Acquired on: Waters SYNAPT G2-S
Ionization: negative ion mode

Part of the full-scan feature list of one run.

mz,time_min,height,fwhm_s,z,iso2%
157.908,15.91,3.8e2,64,-,-
850.646,15.91,3.4e2,20,-,-
100.945,15.99,3.1e3,370,-,-
288.137,15.99,2.5e3,372,-,-
822.685,15.99,7.2e2,17,1,-
921.633,15.99,6.4e2,14,-,-
865.512,15.99,5.7e2,116,-,-
742.619,15.99,5.2e2,38,-,-
339.244,15.99,4.0e2,50,-,-
228.904,15.99,3.3e2,72,-,-
805.554,16.04,3.5e3,113,1,34
796.672,16.04,2.7e3,12,1,-
752.651,16.04,2.2e3,17,-,-
786.643,16.04,7.2e2,12,-,-
703.606,16.04,6.6e2,12,-,-
283.188,16.04,6.1e2,79,-,-
310.142,16.04,5.3e2,61,-,-
113.937,16.04,4.3e2,264,-,-
612.268,16.04,3.6e2,29,-,-
863.658,16.04,3.4e2,26,-,-
297.015,16.04,3.3e2,108,-,-
367.272,16.04,3.3e2,93,-,-
729.618,16.09,3.7e3,17,1,-
755.630,16.09,1.7e3,20,1,-
764.649,16.09,7.5e2,12,-,-
781.643,16.09,7.1e2,29,-,-
253.217,16.09,6.2e2,206,-,-
348.943,16.09,5.0e2,67,-,-
277.178,16.09,4.5e2,183,-,-
849.645,16.09,4.0e2,29,-,-
379.254,16.14,9.7e2,169,-,-
1027.743,16.14,5.6e2,18,1,-
325.156,16.14,4.5e2,18,-,-
836.545,16.14,4.4e2,122,-,-
239.066,16.14,4.2e2,125,-,-
249.186,16.14,3.6e2,113,-,-
197.996,16.14,3.5e2,90,-,-
766.665,16.19,1.4e3,15,1,-
204.976,16.19,1.2e3,241,-,-
242.945,16.19,1.1e3,267,-,-
231.933,16.19,7.5e2,169,-,-
717.620,16.19,7.0e2,12,-,-
880.586,16.19,3.6e2,29,-,-
227.167,16.19,3.5e2,50,-,-
640.578,16.19,3.4e2,87,-,-
117.938,16.19,3.3e2,73,-,-
713.417,16.24,2.2e3,169,1,-
778.665,16.24,1.3e3,18,-,-
743.631,16.24,1.1e3,15,1,-
611.269,16.24,5.4e2,189,-,-
431.169,16.24,5.3e2,78,-,-
442.872,16.24,3.3e2,111,-,-
139.017,16.29,2.8e3,364,-,-
1031.731,16.29,2.6e3,9,-,-
137.034,16.29,2.0e3,286,-,-
221.157,16.29,1.7e3,61,-,-
919.626,16.29,1.6e3,67,1,-
987.696,16.29,6.5e2,47,-,-
964.767,16.29,6.2e2,14,-,-
227.131,16.29,5.5e2,47,-,-
202.034,16.29,5.1e2,116,-,-
340.931,16.29,4.3e2,26,-,-
337.228,16.29,4.2e2,166,-,-
255.062,16.29,4.1e2,198,-,-
295.175,16.29,4.1e2,174,-,-
808.564,16.29,3.5e2,67,-,-
237.079,16.29,3.4e2,50,-,-
282.249,16.29,3.3e2,76,-,-
892.719,16.29,3.3e2,21,-,-
158.984,16.34,6.9e3,347,-,-
248.960,16.34,5.7e3,131,-,-
309.165,16.34,4.7e3,186,-,-
780.680,16.34,2.0e3,11,-,-
154.983,16.34,2.0e3,210,-,-
271.226,16.34,1.3e3,87,-,-
236.909,16.34,1.1e3,32,-,-
211.103,16.34,7.9e2,160,-,-
879.587,16.34,7.2e2,76,-,-
833.584,16.34,4.8e2,102,-,-
257.212,16.34,4.7e2,79,-,-
452.899,16.34,4.6e2,154,-,-
270.206,16.34,4.3e2,192,-,-
285.240,16.34,3.8e2,162,-,-
395.301,16.34,3.4e2,95,-,-
783.660,16.40,1.2e3,14,1,-
835.545,16.40,6.7e2,113,-,-
223.031,16.40,6.6e2,130,-,-
1055.777,16.40,4.6e2,23,-,-
269.136,16.40,3.3e2,184,-,-
922.630,16.40,3.3e2,81,-,-
253.147,16.47,5.3e2,99,-,-
173.090,16.47,5.2e2,187,-,-
335.217,16.52,7.6e2,347,-,-
128.046,16.52,6.6e2,274,-,-
193.166,16.52,5.0e2,197,-,-
544.283,16.52,4.8e2,84,-,-
249.118,16.52,4.2e2,142,-,-
880.597,16.52,3.8e2,38,-,-
788.926,16.52,3.6e2,29,-,-
387.101,16.52,3.3e2,107,-,-
195.033,16.52,3.3e2,108,-,-
806.700,16.57,9.8e2,17,-,-
274.981,16.57,8.0e2,197,-,-
429.136,16.57,6.9e2,166,-,-
920.761,16.57,4.8e2,20,-,-
764.526,16.57,4.6e2,140,-,-
285.243,16.57,4.3e2,169,-,-
371.233,16.57,4.3e2,305,-,-
377.150,16.57,4.2e2,191,-,-
267.158,16.57,4.0e2,264,-,-
223.124,16.57,4.0e2,67,-,-
336.222,16.57,3.4e2,32,-,-
655.382,16.57,3.4e2,21,-,-
979.596,16.57,3.4e2,66,-,-
445.130,16.57,3.3e2,140,-,-
264.936,16.57,3.2e2,140,-,-
293.174,16.63,1.2e4,347,-,-
294.948,16.63,4.0e3,192,1,-
236.109,16.63,2.8e3,169,1,-
713.425,16.63,2.4e3,169,1,43
877.596,16.63,2.0e3,35,-,-
281.249,16.63,1.2e3,169,-,-
723.449,16.63,1.2e3,394,-,-
948.783,16.63,8.9e2,12,-,-
269.212,16.63,6.7e2,238,-,-
181.002,16.63,5.1e2,32,-,-
167.115,16.63,5.0e2,84,-,-
343.207,16.63,4.9e2,134,-,-
249.189,16.63,4.8e2,44,-,-
223.138,16.63,4.0e2,258,-,-
569.306,16.63,3.8e2,105,-,-
475.154,16.63,3.6e2,38,-,-
612.355,16.63,3.6e2,93,-,-
598.471,16.63,3.4e2,87,-,-
327.251,16.63,3.4e2,215,-,-
808.715,16.68,1.3e3,12,-,-
879.597,16.68,8.0e2,35,-,-
785.682,16.68,7.6e2,12,-,-
291.158,16.68,6.4e2,256,-,-
129.986,16.68,5.6e2,38,-,-
409.298,16.68,5.0e2,169,-,-
310.146,16.68,5.0e2,35,-,-
395.234,16.68,5.0e2,169,-,-
401.111,16.68,5.0e2,107,-,-
285.207,16.68,4.8e2,174,-,-
323.182,16.68,3.9e2,187,-,-
808.564,16.68,3.5e2,67,-,-
281.140,16.68,3.3e2,148,-,-
974.796,16.68,3.2e2,20,-,-
310.924,16.73,7.6e2,203,-,-
962.796,16.73,6.9e2,32,-,-
227.134,16.73,6.7e2,102,-,-
763.523,16.73,6.2e2,169,-,-
315.177,16.73,6.0e2,242,-,-
156.990,16.73,4.9e2,163,-,-
831.589,16.73,4.3e2,128,1,-
616.315,16.73,3.8e2,160,-,-
257.214,16.73,3.6e2,166,-,-
224.133,16.73,3.4e2,209,-,-
226.968,16.73,3.3e2,218,-,-
277.145,16.78,9.7e2,169,-,-
220.151,16.78,7.7e2,139,-,-
229.094,16.78,6.8e2,251,-,-
281.176,16.78,6.2e2,128,-,-
988.710,16.78,6.1e2,133,-,-
639.409,16.78,5.7e2,174,-,-
369.292,16.78,5.7e2,41,-,-
341.195,16.78,5.3e2,41,-,-
691.491,16.78,5.0e2,96,-,-
295.179,16.78,4.7e2,49,-,-
193.094,16.78,4.2e2,324,-,-
269.177,16.78,3.6e2,157,-,-
201.119,16.78,3.5e2,82,-,-
309.168,16.83,5.0e3,174,-,-
236.912,16.83,1.4e3,166,-,-
200.970,16.83,1.4e3,189,-,-
806.567,16.83,8.4e2,58,-,-
361.156,16.83,7.9e2,235,-,-
950.792,16.83,6.5e2,26,-,-
250.963,16.83,6.2e2,160,-,-
263.166,16.83,6.1e2,253,-,-
136.902,16.83,6.0e2,235,-,-
197.969,16.83,5.9e2,64,-,-
724.456,16.83,5.8e2,145,-,-
270.209,16.83,5.6e2,169,-,-
431.172,16.83,5.1e2,137,-,-
487.281,16.83,4.6e2,169,-,-
491.320,16.83,4.2e2,171,-,-
100.938,16.83,4.1e2,29,-,-
315.251,16.83,4.0e2,107,-,-
272.232,16.83,3.9e2,44,-,-
198.974,16.83,3.8e2,189,-,-
919.637,16.88,1.9e3,58,-,-
221.160,16.88,1.9e3,169,1,-
878.592,16.88,1.5e3,104,-,-
187.104,16.88,5.9e2,393,-,-
279.233,16.88,5.3e2,191,-,-
659.358,16.88,4.6e2,139,-,-
473.283,16.88,4.0e2,23,-,-
378.908,16.88,4.0e2,131,-,-
